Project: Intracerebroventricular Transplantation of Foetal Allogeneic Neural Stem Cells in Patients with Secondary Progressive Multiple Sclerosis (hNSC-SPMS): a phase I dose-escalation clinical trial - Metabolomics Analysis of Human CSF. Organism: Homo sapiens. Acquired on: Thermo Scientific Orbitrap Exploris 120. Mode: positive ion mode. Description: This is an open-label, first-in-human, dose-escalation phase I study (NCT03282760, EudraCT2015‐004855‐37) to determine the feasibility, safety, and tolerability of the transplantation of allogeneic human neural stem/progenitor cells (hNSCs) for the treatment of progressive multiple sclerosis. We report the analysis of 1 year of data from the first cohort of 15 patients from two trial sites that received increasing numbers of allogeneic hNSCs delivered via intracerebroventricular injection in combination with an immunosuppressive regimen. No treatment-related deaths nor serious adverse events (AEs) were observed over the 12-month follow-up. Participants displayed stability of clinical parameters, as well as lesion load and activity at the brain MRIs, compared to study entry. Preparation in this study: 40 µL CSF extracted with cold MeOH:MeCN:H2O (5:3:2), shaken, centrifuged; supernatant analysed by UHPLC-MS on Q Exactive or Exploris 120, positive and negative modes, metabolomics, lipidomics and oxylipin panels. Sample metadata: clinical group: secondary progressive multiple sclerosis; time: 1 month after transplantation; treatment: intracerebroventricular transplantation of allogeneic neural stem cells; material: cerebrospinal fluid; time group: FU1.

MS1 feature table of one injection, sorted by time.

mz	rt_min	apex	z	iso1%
227.9549	3.01	1.9e5	-	-
130.1591	3.01	1.1e5	-	-
110.5218	3.01	4.9e4	-	-
791.2491	3.01	4.8e4	-	-
630.1932	3.01	4.0e4	-	-
598.8482	3.01	3.8e4	-	-
707.1696	3.02	6.2e5	1	60
452.3948	3.02	1.3e5	1	29
158.0964	3.02	1.0e5	-	-
614.1429	3.02	9.9e4	-	-
776.1574	3.02	9.5e4	1	75
573.1475	3.02	6.8e4	-	-
213.1418	3.02	6.5e4	-	-
242.9255	3.02	4.3e4	-	-
243.9417	3.02	4.0e4	-	-
109.5218	3.02	3.7e4	-	-
558.8570	3.02	3.7e4	-	-
619.0986	3.02	4.3e5	1	52
540.8897	3.02	3.4e5	-	-
792.2274	3.02	7.9e4	1	68
597.1170	3.02	4.8e4	-	-
797.1829	3.02	2.9e5	1	65
245.2264	3.02	3.9e4	-	-
391.3420	3.02	3.9e4	-	-
408.3685	3.03	2.0e5	1	24
775.1568	3.03	1.7e5	-	-
455.3345	3.04	2.2e5	1	26
685.1874	3.04	1.1e5	1	59
695.0970	3.04	8.9e4	1	70
364.3422	3.04	8.3e4	-	-
282.2793	3.04	4.6e4	-	-
110.5218	3.04	4.5e4	-	-
369.2976	3.04	6.3e5	1	22
861.0740	3.05	1.4e5	1	52
633.4554	3.05	6.5e4	1	43
929.0615	3.05	6.2e4	-	-
114.0735	3.05	6.3e5	1	5
523.0976	3.05	5.7e5	1	42
83.0605	3.05	2.2e5	-	-
639.1016	3.05	1.7e5	1	60
579.1060	3.05	1.4e5	1	50
475.0036	3.05	8.1e4	1	39
375.0634	3.05	6.1e4	2	54
507.0662	3.05	5.8e4	1	45
725.0993	3.06	4.9e5	1	52
613.1479	3.06	1.3e5	-	-
618.1535	3.06	1.0e5	1	55
546.1140	3.06	9.8e4	1	39
563.0746	3.06	9.2e4	1	46
567.0614	3.06	7.5e4	1	47
793.0864	3.06	6.5e4	1	69
711.1282	3.06	4.7e5	1	63
845.1133	3.06	2.6e5	1	64
840.1579	3.06	1.7e5	1	81
706.1726	3.06	1.4e5	-	-
573.1474	3.06	1.3e5	1	27
589.4292	3.06	7.7e4	1	30
568.1918	3.06	4.4e4	1	53
764.1598	3.06	1.9e5	1	64
769.1152	3.06	9.9e4	1	72
729.1228	3.06	4.7e4	-	-
672.2216	3.07	5.9e4	-	-
671.2210	3.07	5.4e4	-	-
728.1441	3.07	5.9e4	-	-
665.1192	3.07	5.1e4	-	-
671.1277	3.07	3.7e4	-	-
80.0496	3.08	7.1e5	-	-
545.4028	3.08	7.6e4	1	33
905.0800	3.08	5.1e4	1	86
432.9180	3.08	4.2e4	-	-
540.4475	3.08	3.7e4	-	-
835.1239	3.08	1.7e5	1	63
762.1807	3.08	8.5e4	1	66
767.1360	3.08	5.0e4	-	-
745.1544	3.09	3.3e5	1	67
795.2064	3.09	1.5e5	1	76
404.2361	3.09	8.7e4	-	-
727.1433	3.09	8.3e4	-	-
859.2066	3.09	7.8e4	-	-
799.1624	3.09	4.3e5	1	72
113.0711	3.09	4.2e5	-	-
614.1430	3.09	2.8e5	1	49
695.0966	3.09	1.8e5	1	64
501.3764	3.09	1.3e5	-	-
140.0819	3.09	8.3e4	-	-
723.3610	3.09	6.5e4	-	-
690.1414	3.09	4.8e4	1	69
729.1431	3.09	4.1e4	1	48
783.1673	3.10	3.6e5	1	69
794.2070	3.10	1.7e5	-	-
778.2121	3.10	8.1e4	1	80
179.0927	3.10	4.3e4	-	-
743.1751	3.10	4.1e4	-	-
700.3145	3.10	3.8e4	-	-
608.8773	3.10	2.9e5	-	-
474.9400	3.10	4.7e4	-	-
354.8947	3.10	4.2e4	-	-
387.1326	3.11	3.9e5	1	21
369.1220	3.11	1.1e5	-	-
325.2713	3.11	6.1e4	-	-
